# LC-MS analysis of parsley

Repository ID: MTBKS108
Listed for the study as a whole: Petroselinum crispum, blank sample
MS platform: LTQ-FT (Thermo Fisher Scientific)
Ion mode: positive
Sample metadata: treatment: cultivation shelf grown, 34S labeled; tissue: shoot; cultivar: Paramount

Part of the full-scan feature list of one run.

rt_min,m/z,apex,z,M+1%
56.56,1136.327,9.1e4,-,-
56.56,1155.251,7.3e4,-,-
56.56,598.108,6.2e4,-,-
56.56,1189.427,2.6e4,1,73
56.60,586.108,7.4e4,2,45
56.60,865.180,5.0e4,2,75
56.60,578.122,3.0e4,2,74
56.60,583.106,2.1e4,1,24
56.60,1171.214,1.8e4,1,41
56.64,721.202,5.0e4,1,18
56.64,612.060,3.3e4,-,-
56.64,585.274,1.6e4,1,41
56.64,319.564,1.6e4,2,26
56.67,654.094,3.8e4,1,26
56.67,613.067,2.4e4,1,24
56.67,703.191,1.7e4,-,-
56.71,661.290,2.7e4,1,27
56.71,529.241,1.5e4,1,23
56.78,1048.317,1.6e4,1,58
56.82,511.103,1.9e4,1,16
56.86,751.212,3.7e4,1,22
56.94,425.109,5.1e4,1,13
56.94,589.158,4.2e4,1,19
56.94,465.162,3.8e4,1,14
56.94,801.228,2.8e4,1,21
56.94,576.231,1.9e4,1,24
57.06,659.274,1.6e4,1,26
57.06,679.226,1.6e4,1,22
57.14,803.222,4.3e4,1,29
57.14,596.273,1.7e4,1,17
57.23,753.228,1.6e4,1,23
57.27,857.253,1.3e5,1,39
57.27,681.169,8.1e4,1,21
57.27,565.158,1.7e4,1,19
57.31,503.157,1.9e4,1,19
57.44,835.269,3.8e4,1,26
57.44,650.293,2.6e4,1,18
57.48,632.294,1.5e4,1,26
57.57,601.268,7.3e4,1,23
57.57,617.188,5.8e4,1,22
57.57,453.140,2.9e4,1,15
57.57,863.264,2.6e4,1,31
57.57,533.693,1.9e4,2,52
57.65,247.097,8.0e4,1,10
57.69,661.252,7.2e4,1,25
57.69,819.274,3.3e4,1,21
57.80,962.311,1.3e5,1,40
57.80,511.102,8.7e4,1,17
57.80,473.145,8.4e4,1,14
57.80,495.127,4.0e4,1,16
57.80,983.242,2.2e4,1,39
57.80,967.269,2.0e4,1,38
57.80,526.057,1.8e4,1,23
57.96,596.273,3.4e4,1,17
57.96,801.229,2.8e4,1,34
58.00,735.187,3.6e4,1,35
58.00,663.290,1.7e4,-,-
58.00,935.341,1.5e4,1,37
58.04,494.240,1.1e5,1,10
58.04,701.262,9.1e4,1,23
58.04,679.301,7.0e4,1,23
58.04,685.289,5.2e4,1,21
58.16,859.270,1.1e5,1,33
58.16,771.217,4.3e4,1,24
58.16,831.240,1.9e4,1,30
58.37,491.338,2.0e4,1,24
58.45,661.289,1.2e5,1,36
58.45,678.288,8.1e4,1,20
58.45,677.284,6.4e4,-,-
58.50,453.140,6.5e4,1,11
58.50,617.189,2.8e4,1,19
58.50,682.273,2.5e4,1,26
58.50,509.240,1.7e4,1,20
58.54,634.215,4.0e4,1,18
58.54,494.168,2.7e4,1,13
58.54,471.151,2.6e4,1,12
58.58,781.201,8.6e4,1,31
58.71,396.224,6.6e4,1,12
58.71,361.187,3.8e4,1,12
58.71,523.183,1.6e4,1,19
58.75,305.103,5.7e4,-,-
58.79,859.269,2.7e4,1,32
58.92,643.278,1.3e5,1,34
58.92,683.251,3.7e4,1,20
58.92,667.277,3.0e4,1,22
59.00,701.269,3.0e4,1,19
59.04,305.103,6.8e4,1,11
59.12,413.109,7.7e4,1,13
59.12,801.264,2.6e4,1,29
59.12,346.260,2.3e4,1,12
59.12,293.212,1.6e4,1,18
59.17,436.125,1.0e5,1,17
59.17,983.323,9.6e4,1,38
59.17,654.093,3.0e4,1,21
59.17,581.129,2.0e4,1,20
59.17,311.223,1.6e4,1,12
59.21,613.067,2.0e4,1,16
59.29,650.294,4.2e4,1,18
59.42,643.278,6.4e4,1,26
59.47,767.242,6.6e4,1,26
